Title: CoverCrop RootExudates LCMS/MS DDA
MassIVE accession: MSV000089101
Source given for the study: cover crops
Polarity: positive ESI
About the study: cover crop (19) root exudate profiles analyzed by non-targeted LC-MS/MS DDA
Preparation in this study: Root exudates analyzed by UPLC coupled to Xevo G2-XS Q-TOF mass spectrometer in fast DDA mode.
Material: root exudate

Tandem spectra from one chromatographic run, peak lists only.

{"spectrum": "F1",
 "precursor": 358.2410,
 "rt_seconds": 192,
 "mz": [114.0936, 228.1569, 245.1847, 341.2454, 196.1704, 213.1970, 340.2574, 340.2703, 227.1733, 322.2505, 209.1646, 96.0845, 341.2697, 245.1966, 210.1493, 341.2330, 100.1111, 211.1505, 182.1570, 132.1030, 100.0755, 213.1100, 144.1027, 341.1575, 113.1094, 100.1161, 181.0878, 190.0863, 161.0904, 130.0956, 230.2230, 116.1083, 224.1686, 263.1431, 197.1715, 138.0933],
 "rel_int": [10000, 9434, 8101, 6953, 6567, 6245, 4658, 3628, 3342, 3313, 3228, 3145, 2756, 2671, 2479, 2327, 1794, 1403, 1376, 1171, 1159, 1158, 1020, 988, 985, 934, 916, 916, 904, 823, 811, 800, 776, 776, 742, 730]}

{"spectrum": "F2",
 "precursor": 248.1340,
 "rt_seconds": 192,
 "mz": [134.0974, 135.1042, 163.0972, 163.1063, 146.0949, 166.0846, 107.0707, 164.1075, 120.0842, 145.0836, 146.1028, 161.1185, 202.1391, 144.0467, 144.0841, 145.0962, 188.1081, 160.1128, 176.0731, 147.0954, 120.0899, 176.1080, 105.0729, 132.0807, 107.0805, 135.0841, 146.1080, 109.0717, 162.0914, 203.0337, 172.1143, 118.0635, 162.1362],
 "rel_int": [10000, 8511, 5977, 1935, 1570, 1526, 1389, 1335, 1015, 981, 974, 887, 823, 772, 744, 729, 721, 696, 649, 606, 548, 491, 470, 469, 465, 462, 445, 440, 411, 411, 406, 404, 404]}

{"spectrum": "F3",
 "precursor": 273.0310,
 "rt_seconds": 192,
 "mz": [228.0416, 202.0614, 229.0455, 203.0665, 230.0573, 148.0440, 227.1178],
 "rel_int": [10000, 9873, 1445, 1313, 569, 434, 406]}

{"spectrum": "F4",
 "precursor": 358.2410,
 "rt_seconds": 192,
 "mz": [100.1136, 196.1702, 341.2464, 340.2624, 245.1869, 213.1997, 228.1620, 114.0918, 210.1478, 209.1634, 322.2504, 227.1777, 230.2242, 126.0917, 226.1913, 83.0856, 100.0746, 252.0806, 246.1944, 117.1385, 323.2339, 210.1624, 214.1511, 101.1153, 182.1534, 214.1976, 229.1617, 245.0914, 279.2624, 214.2066, 228.1857, 137.1017, 197.1693, 206.1192, 129.0647, 323.2503],
 "rel_int": [10000, 8232, 8042, 7969, 7632, 6426, 6104, 5503, 4746, 3833, 3176, 2360, 2107, 1698, 1146, 1038, 965, 963, 945, 914, 911, 871, 869, 787, 770, 645, 536, 527, 527, 526, 522, 519, 516, 494, 479, 477]}

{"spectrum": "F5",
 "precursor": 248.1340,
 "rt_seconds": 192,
 "mz": [135.1041, 163.1002, 134.0979, 146.0957, 166.0862, 136.1096, 144.0434, 107.0713, 145.0866, 164.1095, 160.1174],
 "rel_int": [10000, 7065, 6069, 3125, 1617, 1460, 716, 601, 406, 406, 404]}

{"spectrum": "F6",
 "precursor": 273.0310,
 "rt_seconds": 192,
 "mz": [228.0408, 202.0609, 202.0694, 229.0505, 203.0632, 230.0584, 229.0413],
 "rel_int": [10000, 7886, 2837, 852, 559, 477, 404]}

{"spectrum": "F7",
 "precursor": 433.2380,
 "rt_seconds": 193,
 "mz": [187.1431, 215.1398, 86.0971, 197.1304, 174.1575, 142.1259, 158.1273, 190.0911, 295.1314, 174.1493, 371.1347, 298.1876, 429.7302, 387.1356, 248.1087, 115.1038, 216.1450, 275.1077, 350.1249, 268.1242, 137.0647, 370.1560, 374.1752, 185.0802, 157.1068, 127.0420, 173.1264, 192.1004, 373.2089, 363.1599, 192.1595, 190.1502, 240.1172, 175.0797, 265.0834, 362.2193],
 "rel_int": [10000, 5200, 4802, 3916, 3574, 2959, 1885, 1885, 1865, 1703, 1370, 1310, 1210, 1151, 1131, 1111, 1071, 1071, 1071, 1052, 1031, 1031, 1012, 933, 893, 873, 873, 873, 873, 853, 833, 814, 814, 793, 793, 793]}

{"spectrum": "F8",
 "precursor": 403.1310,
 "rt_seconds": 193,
 "mz": [174.1520, 246.1146, 335.0929, 100.0764, 98.1054, 157.1352, 93.0718, 333.0856, 156.1398, 86.1012, 192.1614, 230.1238, 368.2198, 233.0870, 149.0267, 112.0766, 185.1232, 333.0981, 385.1858, 232.0304, 316.1598, 386.2348, 102.0940, 167.1646, 152.0758, 195.0934, 328.1857, 132.0991, 333.0675, 255.1329, 207.1420, 260.1259, 197.0511, 245.1719, 349.1249, 136.0782],
 "rel_int": [10000, 6979, 6740, 6107, 5183, 5081, 4567, 4230, 3850, 3643, 3489, 3181, 3080, 2822, 2719, 2618, 2515, 2493, 2411, 2361, 2361, 2257, 2207, 2207, 2103, 2103, 2103, 2002, 2002, 1899, 1848, 1848, 1745, 1745, 1745, 1694]}

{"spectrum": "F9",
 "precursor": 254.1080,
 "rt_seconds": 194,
 "mz": [190.1246, 172.1146, 191.1301, 91.0538, 218.1211, 146.1048, 152.0746, 148.1084, 121.1034, 191.1223, 236.1205, 148.0793, 146.0930, 149.0932, 124.0857, 173.1127, 93.0676, 173.1241, 153.0818, 135.1113, 134.0586, 207.1164, 119.0898, 111.0978, 150.0911, 133.1021, 138.1316, 160.1113, 105.0720, 144.0934, 131.0822, 95.0896, 107.0749, 167.0509, 134.0969],
 "rel_int": [10000, 2725, 1455, 1288, 1195, 1161, 1052, 871, 859, 834, 811, 767, 753, 715, 707, 664, 615, 603, 595, 586, 569, 552, 543, 509, 491, 483, 457, 440, 439, 431, 425, 422, 414, 414, 405]}

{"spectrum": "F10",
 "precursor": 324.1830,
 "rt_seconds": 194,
 "mz": [124.0787, 134.0984, 306.2072, 119.0910, 126.0935, 225.0721, 134.0913, 161.1035, 219.1329, 165.0909, 166.0850, 123.0813, 206.1132, 148.0795, 161.0685, 279.2055, 283.1111, 224.1689, 146.0913, 120.0819, 164.1041, 147.0782, 94.0642, 107.0947, 207.1094, 137.1020, 238.0238, 187.0969, 261.1675, 125.0602, 204.1049, 219.1007, 181.0852, 221.1306, 306.2154, 163.1201],
 "rel_int": [10000, 8071, 7675, 6993, 6924, 6924, 6829, 6365, 6224, 5992, 5974, 5596, 5314, 5246, 5105, 4406, 4197, 4126, 4056, 4045, 3988, 3776, 3567, 3567, 3567, 3496, 3496, 3428, 3428, 3358, 3358, 3287, 3217, 3217, 3151, 3148]}

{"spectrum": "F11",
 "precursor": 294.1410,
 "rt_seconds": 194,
 "mz": [150.0934, 158.0973, 137.0643, 154.0874, 187.0699, 162.0439, 160.1092, 207.1240, 235.1169, 94.0689, 134.0955, 276.1609, 178.0854, 185.0787, 114.0927, 195.0280, 108.0829, 88.0221, 162.1109, 175.0975, 193.1228, 164.0354, 159.0887, 236.1007, 240.1505, 250.0455, 177.0582, 134.1019, 108.0546, 165.0931, 162.1329, 205.0674, 148.1080, 163.1099, 92.0616, 170.0509],
 "rel_int": [10000, 2517, 2471, 2423, 2185, 1971, 1758, 1758, 1687, 1663, 1611, 1592, 1567, 1567, 1531, 1472, 1354, 1331, 1331, 1331, 1331, 1306, 1283, 1283, 1259, 1259, 1235, 1227, 1188, 1188, 1140, 1140, 1127, 1093, 1069, 1069]}

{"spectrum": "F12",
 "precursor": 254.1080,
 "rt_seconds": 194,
 "mz": [190.1255, 172.1105, 149.0950, 191.1305, 172.1217, 175.0982, 148.0800, 91.0527, 161.0830, 134.0620, 218.1258, 151.0552, 208.1328, 138.1291, 151.0697, 80.0566, 155.0742, 162.1297, 172.0962, 111.0832, 93.0696, 173.1175, 150.0931, 163.0803, 130.0638, 135.0723, 161.0925],
 "rel_int": [10000, 2164, 1879, 1697, 1528, 1289, 1105, 1099, 983, 873, 851, 670, 597, 582, 568, 539, 539, 531, 516, 488, 454, 451, 437, 424, 415, 408, 407]}

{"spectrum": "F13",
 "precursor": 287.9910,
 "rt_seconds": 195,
 "mz": [99.0443, 157.0858, 231.1241, 228.1425, 201.1102, 145.0891, 84.0439, 231.1134, 129.1067, 200.0991, 71.0481, 173.0835, 137.0213, 165.1085, 120.0872, 95.0848, 126.0942, 142.0910, 271.1553, 121.0882, 270.1447, 86.0978, 128.1062, 72.0783, 129.0679, 216.1050, 185.0946, 226.0874, 183.1104, 186.1313, 202.1261, 232.1360, 84.0856, 109.0266, 71.0434, 123.0879],
 "rel_int": [10000, 7456, 3438, 3127, 2622, 2595, 2239, 2118, 2017, 1802, 1760, 1530, 1501, 1501, 1475, 1393, 1393, 1393, 1393, 1311, 1283, 1256, 1202, 1147, 1147, 1119, 1093, 1065, 1038, 1038, 1038, 1038, 1010, 1010, 998, 983]}

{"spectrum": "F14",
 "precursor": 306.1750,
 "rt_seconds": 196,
 "mz": [224.1355, 206.1193, 224.1228, 164.1076, 166.0896, 288.1667, 120.0822, 224.0941, 161.0911, 182.1178, 135.0821, 119.0870, 163.0731, 109.0677, 121.0641, 140.1206, 152.9667, 134.1004, 288.2178, 126.1346, 105.0702, 246.1430, 148.1170, 242.1391, 163.1414, 218.1586, 221.1169, 149.1201, 183.1152, 236.1332, 261.1760, 150.0884, 244.1960, 262.1415, 137.0967, 146.1027],
 "rel_int": [10000, 8335, 5814, 5684, 4221, 3473, 3287, 2971, 2831, 2369, 2352, 1878, 1585, 1460, 1445, 1318, 1318, 1303, 1282, 1255, 1215, 1176, 1069, 1069, 1051, 1051, 1037, 1033, 1033, 1016, 997, 962, 962, 962, 944, 926]}

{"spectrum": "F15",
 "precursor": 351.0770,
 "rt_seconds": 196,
 "mz": [189.0551, 189.0450, 154.1261, 185.0403, 334.1568, 223.0641, 190.0582, 220.1332, 253.1330, 223.0929, 185.0474, 164.1140, 293.1923, 137.0001, 116.0688, 238.1134, 297.1810, 162.0905, 333.1831, 177.1073, 221.1566, 113.0281, 133.0631, 123.0574, 132.0865, 206.1195, 231.1493, 179.1008, 306.1331, 309.1761, 108.0803, 130.0650, 152.9812, 293.1570, 174.0885, 183.0753],
 "rel_int": [10000, 2018, 1648, 1519, 1208, 994, 980, 966, 938, 881, 878, 869, 853, 838, 781, 767, 767, 724, 724, 710, 682, 668, 668, 654, 640, 640, 640, 625, 625, 625, 611, 611, 611, 611, 597, 597]}

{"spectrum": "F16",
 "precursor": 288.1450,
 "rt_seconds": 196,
 "mz": [99.0442, 157.0893, 128.1082, 99.0356, 107.0461, 143.0735, 158.0882, 174.0868, 159.0477, 217.9058, 244.1678, 216.0968, 203.0714, 107.0576, 224.1938, 178.0858, 214.0943, 91.0314, 187.1357, 128.1163, 205.9911, 133.1062, 180.1326, 190.1178, 121.0626, 228.1711, 122.0658, 88.0302, 98.0976, 186.1202, 105.0309, 136.1174, 176.1071, 200.1378, 123.0830, 196.0817],
 "rel_int": [10000, 6538, 2820, 1750, 1584, 1469, 1469, 1160, 1121, 1063, 1024, 986, 947, 928, 928, 908, 908, 889, 889, 889, 870, 850, 850, 850, 831, 812, 792, 773, 773, 773, 734, 734, 715, 715, 696, 696]}

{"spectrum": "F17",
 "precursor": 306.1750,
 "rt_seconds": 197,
 "mz": [224.1300, 206.1211, 135.0816, 261.1960, 164.1075, 166.0889, 288.1975, 206.0813, 121.0724, 207.1228, 182.1155, 119.0857, 224.0962, 225.1369, 164.1159, 154.0990, 120.0863, 120.0778, 156.1356, 163.0742, 148.0752, 182.1287, 119.0924, 96.0453, 224.0856, 126.0957, 247.0955, 122.0954, 188.1060, 98.0656],
 "rel_int": [10000, 5625, 2363, 1302, 1282, 1060, 957, 801, 790, 784, 781, 767, 728, 693, 682, 643, 628, 602, 570, 570, 558, 551, 547, 540, 530, 463, 446, 421, 417, 412]}

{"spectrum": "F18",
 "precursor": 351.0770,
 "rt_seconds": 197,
 "mz": [189.0535, 185.0385, 334.1799, 203.0483, 334.2014, 144.1062, 223.1022, 190.0574, 126.0917, 158.0601, 222.1156, 91.0604, 288.1528, 162.1075, 263.1342, 147.1075, 179.0664, 208.1367, 334.2238, 218.0878, 127.0878, 82.0700, 292.1501, 270.0720, 171.0930, 175.1588, 139.0537, 174.1316, 334.1451, 136.0671, 246.0824, 326.1837, 85.0304, 119.0720, 171.0837, 206.0796],
 "rel_int": [10000, 1810, 1809, 1340, 1199, 1121, 1096, 997, 985, 776, 745, 727, 718, 702, 690, 677, 677, 628, 616, 604, 591, 579, 579, 566, 565, 554, 517, 505, 505, 493, 493, 493, 480, 468, 468, 468]}

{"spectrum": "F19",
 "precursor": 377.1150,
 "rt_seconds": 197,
 "mz": [319.1370, 261.1349, 320.1506, 320.1352, 243.0886],
 "rel_int": [10000, 1205, 716, 522, 502]}

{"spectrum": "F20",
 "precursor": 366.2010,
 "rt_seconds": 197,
 "mz": [366.1996, 239.1377, 348.1894, 120.0845, 151.0691, 217.1057, 147.1235, 131.0807, 177.0583, 123.0859, 146.0721, 158.0970, 270.1244, 173.0592, 113.0597, 102.0604, 269.1195, 224.1311, 276.0902, 98.1079, 222.0860, 163.1134, 99.0144, 291.1690, 349.1892, 125.0566, 136.0733, 239.1493, 171.0841, 171.1141, 306.1558, 249.0347, 250.1585, 320.1850, 284.1133, 293.1550],
 "rel_int": [10000, 5141, 4826, 4536, 4432, 3838, 3524, 3036, 2862, 2756, 2684, 2582, 2513, 2442, 2197, 1954, 1954, 1952, 1919, 1849, 1780, 1675, 1640, 1640, 1640, 1605, 1570, 1553, 1535, 1501, 1501, 1465, 1465, 1465, 1431, 1431]}

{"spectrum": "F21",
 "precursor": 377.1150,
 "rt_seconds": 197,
 "mz": [319.1380, 320.1397, 243.0909, 244.0966],
 "rel_int": [10000, 1290, 606, 403]}

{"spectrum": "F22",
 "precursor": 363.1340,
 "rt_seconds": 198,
 "mz": [305.1566, 306.1661, 319.1412, 345.2219, 319.2025, 159.0662, 156.1362, 164.1152, 245.1470, 281.1489, 164.1464, 131.0985, 322.2053, 206.0842, 121.0633, 202.0905, 156.0640, 287.1488, 87.0446, 130.0880, 260.1611, 144.1179, 363.1304, 137.0862, 301.1517],
 "rel_int": [10000, 2141, 1137, 1103, 1054, 1019, 901, 894, 658, 630, 550, 534, 534, 485, 478, 471, 464, 430, 423, 423, 416, 409, 404, 402, 402]}

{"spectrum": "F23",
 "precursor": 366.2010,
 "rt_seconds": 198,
 "mz": [366.1973, 284.1216, 136.0815, 120.0865, 217.1023, 348.2225, 234.0978, 217.1199, 277.0865, 320.1893, 111.0443, 223.0645, 196.1048, 113.0648, 95.0508, 209.2409, 166.0885, 129.0638, 307.1232, 120.0777, 168.0310, 179.0990, 195.0307, 175.0567, 154.0501, 218.0522, 253.0934, 170.1216, 198.1614, 87.0459, 239.0956, 246.1579, 349.1504, 156.1048, 324.1840, 319.7358],
 "rel_int": [10000, 4664, 4494, 4393, 4069, 3911, 3774, 2913, 2901, 2709, 2642, 2608, 2298, 2264, 2195, 2059, 1989, 1955, 1921, 1919, 1887, 1887, 1887, 1817, 1784, 1784, 1715, 1647, 1577, 1544, 1544, 1544, 1509, 1476, 1441, 1406]}

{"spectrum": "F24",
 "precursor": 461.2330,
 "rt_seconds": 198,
 "mz": [187.1474, 247.1262, 86.0971, 215.1440, 197.1278, 215.1349, 236.1300, 86.1025, 86.0921, 174.1510, 192.1602, 148.0648, 347.0794, 264.0640, 348.1857, 304.1674, 247.1410, 172.1421, 401.1437, 193.1674, 333.0916, 262.1493, 444.1830, 141.0976, 263.0996, 175.1614, 126.1284, 143.1216, 298.0905, 310.2125, 444.2118, 390.1750, 110.1019, 171.1632, 369.1437, 329.1228],
 "rel_int": [10000, 6422, 6029, 3821, 3206, 2316, 2145, 2058, 1834, 1312, 1203, 1179, 1179, 1020, 994, 967, 949, 941, 914, 888, 887, 834, 808, 768, 768, 755, 715, 689, 675, 649, 636, 609, 596, 596, 583, 565]}

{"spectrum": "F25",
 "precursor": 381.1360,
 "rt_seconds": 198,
 "mz": [126.1299, 336.1941, 151.0362, 261.1179, 364.2064, 173.0882, 363.1935, 291.1451, 282.1804, 268.1234, 120.0812, 98.0972, 300.1808, 261.1392, 190.0078, 155.0260, 261.0927, 166.0836, 194.1293, 221.1384, 223.0182, 267.1834, 268.1896, 132.0590, 364.1553, 86.1036, 226.1154, 105.0696, 261.0099, 205.1203, 206.0457, 266.1961, 109.0705, 223.0793, 340.1413, 336.2065],
 "rel_int": [10000, 8798, 7954, 7655, 7039, 6901, 5564, 4858, 4645, 4223, 4152, 4014, 3872, 3801, 3732, 3590, 3308, 3168, 3097, 3097, 3097, 3097, 3097, 3028, 3028, 2957, 2957, 2886, 2886, 2816, 2816, 2816, 2746, 2746, 2746, 2700]}

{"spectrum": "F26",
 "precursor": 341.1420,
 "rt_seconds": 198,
 "mz": [263.1386, 153.0705, 209.1281, 153.0629, 263.1490, 112.0442, 152.1126, 152.1500, 324.2130, 306.2101, 98.0968, 149.0303, 324.2299, 152.1032, 275.1467, 341.1430, 174.1503, 324.1785, 197.1304, 150.0342, 305.1586, 195.0805, 218.1208, 167.0828, 154.0709, 323.1487, 135.0791, 169.0707, 87.0492, 179.1251, 267.1100, 237.0117, 200.0758, 146.1171, 96.0870, 109.0293],
 "rel_int": [10000, 9390, 9346, 8433, 6299, 4651, 4075, 3435, 2854, 2605, 2563, 2537, 2537, 2391, 2294, 2271, 2183, 2126, 2015, 2012, 1993, 1971, 1898, 1860, 1823, 1818, 1785, 1785, 1765, 1614, 1405, 1310, 1252, 1234, 1215, 1215]}

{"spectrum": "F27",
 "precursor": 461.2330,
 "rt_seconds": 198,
 "mz": [187.1456, 86.0972, 215.1399, 197.1280, 247.1243, 174.1477, 461.2351, 197.1371, 188.1444, 198.1197, 444.2361, 154.0489, 134.0461, 219.1245, 375.1094, 416.0967, 168.0890, 247.1410, 116.1111, 228.0371, 192.1618, 174.1573, 329.1635, 417.2023, 216.1421, 261.1306, 229.1322, 272.1512, 275.0394, 347.1716, 349.6696, 250.1119, 443.2517, 414.2422, 121.0918, 189.1355],
 "rel_int": [10000, 4522, 3265, 2855, 2757, 1941, 1820, 1522, 1234, 1008, 1008, 993, 917, 857, 857, 842, 797, 786, 782, 752, 730, 724, 723, 722, 720, 707, 692, 662, 662, 647, 647, 632, 632, 617, 602, 602]}

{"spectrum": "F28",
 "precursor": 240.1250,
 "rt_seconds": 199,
 "mz": [124.1132, 107.0869, 135.1166, 91.0543, 96.0799, 123.0838, 105.0669, 133.0976, 194.0768, 133.1044, 152.1476, 131.0875, 182.1321, 154.0491, 108.0826, 189.1198, 164.1063, 77.0432, 168.0524, 163.1137, 103.0577, 138.1368, 144.0798, 180.0969, 94.0753, 121.0688, 85.0640, 124.9929, 125.0204, 151.1499, 140.0704, 162.0903, 183.9327, 119.0883, 97.0618, 120.0861],
 "rel_int": [10000, 8340, 5957, 5952, 4009, 3938, 3682, 3530, 3213, 3147, 3042, 2820, 2419, 2311, 2239, 2157, 2023, 1949, 1877, 1805, 1769, 1769, 1769, 1769, 1736, 1733, 1697, 1661, 1625, 1625, 1589, 1589, 1589, 1553, 1516, 1516]}

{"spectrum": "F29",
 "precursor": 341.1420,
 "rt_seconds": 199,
 "mz": [153.0691, 209.1308, 152.1104, 263.1377, 324.2171, 152.1478, 224.1282, 275.1388, 218.1192, 116.1147, 207.1061, 114.0906, 174.1515, 98.0960, 275.1552, 212.1392, 210.1270, 124.1157, 197.1059, 193.0672, 264.1485, 112.0379, 175.1515, 305.1425, 242.1429, 249.1671, 323.1608, 260.1143, 276.1495, 149.0264, 164.1198, 79.0537, 70.0698, 206.1267, 98.0606, 106.0782],
 "rel_int": [10000, 5796, 3423, 2257, 1843, 1482, 1103, 968, 906, 898, 860, 829, 814, 755, 745, 729, 707, 693, 684, 668, 659, 645, 622, 575, 561, 538, 515, 507, 494, 494, 484, 482, 468, 468, 453, 446]}

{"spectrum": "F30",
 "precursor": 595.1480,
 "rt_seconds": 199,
 "mz": [457.1123, 427.1035, 409.0957, 541.1390, 439.1058, 379.0806, 481.1176, 421.0912, 355.0912, 559.1547, 523.1273, 457.1339, 337.0735, 325.0658, 511.1245, 440.1132, 428.1071, 458.1129, 392.0898, 410.0954, 458.1280, 445.1115, 475.1326, 541.1188, 391.0837, 499.1162, 380.0802, 559.1409, 433.1058, 499.1338, 295.0637, 560.1580, 529.1359, 482.1132, 524.1182, 505.1159],
 "rel_int": [10000, 5903, 4438, 3486, 3372, 3066, 2700, 2544, 2119, 1810, 1768, 1635, 1609, 1600, 1403, 1387, 1182, 1151, 1007, 943, 925, 918, 892, 871, 864, 820, 812, 706, 690, 640, 614, 544, 521, 509, 482, 455]}

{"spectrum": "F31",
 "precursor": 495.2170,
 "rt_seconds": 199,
 "mz": [334.0880, 397.0711, 452.2808, 460.2563, 360.1150, 115.0444, 120.0783, 134.1131, 329.0944, 478.1794, 410.6515, 167.0814, 285.0670, 306.1345, 381.1574, 425.2436, 267.1147, 375.1986, 319.1283, 327.1082, 334.1082, 322.1621, 195.1156, 247.1342, 431.2168],
 "rel_int": [10000, 7379, 6785, 6785, 6547, 6426, 6309, 6188, 6188, 6188, 5953, 5715, 5594, 5594, 5477, 5477, 5356, 5356, 5238, 5117, 5117, 5106, 5000, 5000, 5000]}

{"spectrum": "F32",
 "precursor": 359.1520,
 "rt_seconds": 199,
 "mz": [153.0663, 209.1284, 263.1400, 209.1403, 152.1069, 239.1407, 152.1149, 158.0957, 305.1560, 116.1079, 209.1496, 323.1573, 264.1398, 197.1254, 170.1236],
 "rel_int": [10000, 6035, 3923, 2317, 2219, 1638, 1217, 1173, 946, 755, 581, 474, 471, 469, 441]}

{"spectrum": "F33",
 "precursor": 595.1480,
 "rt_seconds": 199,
 "mz": [457.1132, 379.0825, 409.0933, 427.1053, 481.1142, 325.0712, 439.1034, 421.0935, 541.1315, 559.1472, 523.1241, 458.1174, 391.0851, 499.1255, 355.0785, 403.0800, 337.0705, 511.1220, 380.0849, 410.0968, 428.1102, 349.0737, 505.1231, 475.1140, 440.1075, 542.1422, 463.1057, 445.0968, 307.0611, 422.1004, 560.1468, 577.1621, 512.1268, 529.1385, 524.1231, 493.1185],
 "rel_int": [10000, 5425, 5176, 4590, 3115, 3032, 2939, 2178, 2048, 2046, 1968, 1926, 1873, 1506, 1359, 1266, 1208, 1171, 781, 773, 769, 768, 707, 696, 662, 635, 620, 577, 571, 568, 518, 517, 501, 484, 468, 451]}

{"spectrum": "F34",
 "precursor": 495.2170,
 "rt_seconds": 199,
 "mz": [131.9828, 389.1349, 425.2413, 132.1116, 208.1592, 477.2652, 281.1166, 358.0405, 407.2402, 417.2858, 199.0330, 189.1134, 437.1962, 283.1377, 431.1302, 364.2136, 451.2201, 257.1221, 380.2428, 174.1518, 292.0239, 129.1051, 130.1000, 228.1283, 68.0555, 334.0825, 335.3313, 375.1901, 173.9038, 221.0729, 252.1820, 363.1071, 394.2248, 478.2986, 479.2283, 177.0532],
 "rel_int": [10000, 9167, 7619, 7378, 7378, 7261, 7020, 7020, 6666, 6545, 6500, 6428, 6208, 6187, 6187, 5950, 5829, 5712, 5712, 5475, 5475, 5354, 5354, 5354, 5237, 5237, 5117, 5117, 5000, 4880, 4880, 4880, 4880, 4880, 4880, 4759]}

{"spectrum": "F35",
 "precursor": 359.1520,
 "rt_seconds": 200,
 "mz": [209.1299, 153.0664, 263.1395, 153.0740, 152.1072, 239.1438, 197.1291, 209.1442, 158.0997, 152.1159, 154.0667, 124.1181, 211.1474, 275.1359, 112.0418, 210.1316, 98.0945, 86.0966, 196.0881, 128.0841, 81.0421, 175.1257, 180.0974, 137.0658, 197.1388, 116.1086, 126.0493, 142.0927, 264.1444, 255.1255, 153.1076, 193.0809, 208.0389],
 "rel_int": [10000, 9985, 4141, 2979, 2964, 2467, 1421, 1368, 1265, 1111, 875, 828, 753, 700, 677, 677, 593, 583, 582, 553, 548, 513, 492, 463, 461, 433, 426, 426, 420, 414, 408, 408, 403]}

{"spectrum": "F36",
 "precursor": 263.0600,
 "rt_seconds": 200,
 "mz": [246.1537, 130.0492, 135.1014, 139.0532, 146.0975, 134.0947, 204.1422, 228.1550, 163.0963, 178.0913, 158.1005, 201.0857, 188.0997, 133.0903, 211.0915, 150.0714, 91.0579, 204.1057, 147.0865, 177.0850, 105.0317, 152.1053, 205.1623, 124.0383, 145.0899, 120.0792, 188.1079, 185.1257, 131.0967, 184.1190, 176.1068, 160.0738, 191.1299, 130.0572, 148.0812, 178.1258],
 "rel_int": [10000, 8013, 7031, 6123, 5630, 5576, 5522, 5396, 5386, 5273, 5151, 5000, 4900, 4871, 4546, 4243, 4182, 4182, 4121, 4121, 3696, 3635, 3635, 3577, 3577, 3394, 3381, 3333, 3274, 3274, 3152, 3091, 3091, 3030, 2969, 2969]}

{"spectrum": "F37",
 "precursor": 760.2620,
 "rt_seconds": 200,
 "mz": [751.2653, 751.7649, 752.2720, 743.2538, 742.7437, 752.7662, 728.7610, 729.2587, 715.7446, 742.7724, 743.7512, 720.2466, 737.2692, 751.8092, 184.0727, 716.2520, 734.7315, 707.7411, 738.2742, 744.2474, 738.2512, 685.7322, 737.7661, 682.2507, 694.2411, 671.7390, 672.2399, 637.2225, 656.2379, 721.2317, 611.2254],
 "rel_int": [10000, 7637, 5557, 3076, 2566, 2520, 1484, 1456, 1401, 1381, 1287, 1082, 942, 939, 779, 758, 656, 620, 614, 589, 538, 535, 524, 481, 481, 473, 465, 463, 461, 415, 407]}

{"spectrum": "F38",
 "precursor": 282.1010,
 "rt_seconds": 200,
 "mz": [264.1605, 121.1020, 178.0252, 135.0802, 223.1355, 265.1147, 134.1037, 121.0675, 160.0739, 209.0836, 237.1266, 139.0747, 182.1159, 176.0745, 191.0977, 128.0754, 175.0970, 236.1591, 151.0113, 222.1181, 106.0726, 133.1100, 162.1269, 123.0760, 125.0373, 155.0677, 179.0771, 165.0789, 121.0609, 198.1105, 123.0853, 149.1140, 172.8762, 176.1160, 223.1421, 97.0708],
 "rel_int": [10000, 7947, 7650, 7481, 7151, 7063, 6175, 5797, 5071, 4905, 4490, 4321, 4321, 4240, 4156, 3741, 3741, 3741, 3656, 3656, 3575, 3575, 3575, 3491, 3408, 3408, 3408, 3364, 3347, 3158, 3076, 3076, 3076, 3076, 3059, 2993]}

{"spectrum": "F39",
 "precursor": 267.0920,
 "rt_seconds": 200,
 "mz": [204.1041, 232.1013, 107.0908, 93.0725, 178.1242, 91.0533, 154.1318, 167.0855, 163.0820, 110.1017, 206.1137, 222.1131, 122.1000, 124.0428, 123.0564, 190.1191, 163.1311, 180.0877, 70.0717, 138.0553, 132.0853, 232.1798, 150.0949, 239.1556, 121.0742, 145.0955, 160.1109, 124.1117, 119.0877, 204.1511, 152.1071, 139.0991, 191.0864, 122.0927, 112.9710, 153.0634],
 "rel_int": [10000, 2866, 2837, 2333, 2299, 2222, 2089, 2000, 1777, 1755, 1755, 1689, 1610, 1489, 1466, 1453, 1444, 1433, 1422, 1422, 1400, 1400, 1333, 1333, 1311, 1289, 1289, 1255, 1245, 1245, 1219, 1205, 1200, 1044, 1000, 1000]}

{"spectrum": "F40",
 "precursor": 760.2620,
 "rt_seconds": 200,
 "mz": [751.2620, 751.7668, 752.2620, 752.7737, 742.7556, 743.2476, 728.7567, 743.7495, 737.2621, 729.7546, 743.2714, 720.7422, 729.2451, 715.7560, 730.2538, 707.7416, 720.2402, 707.2332, 212.0670, 146.0293, 738.2612, 702.2368, 694.2338, 686.7276],
 "rel_int": [10000, 9985, 5894, 2539, 2076, 1886, 1649, 1360, 1327, 1039, 1033, 945, 792, 723, 617, 569, 539, 518, 512, 501, 462, 455, 435, 402]}
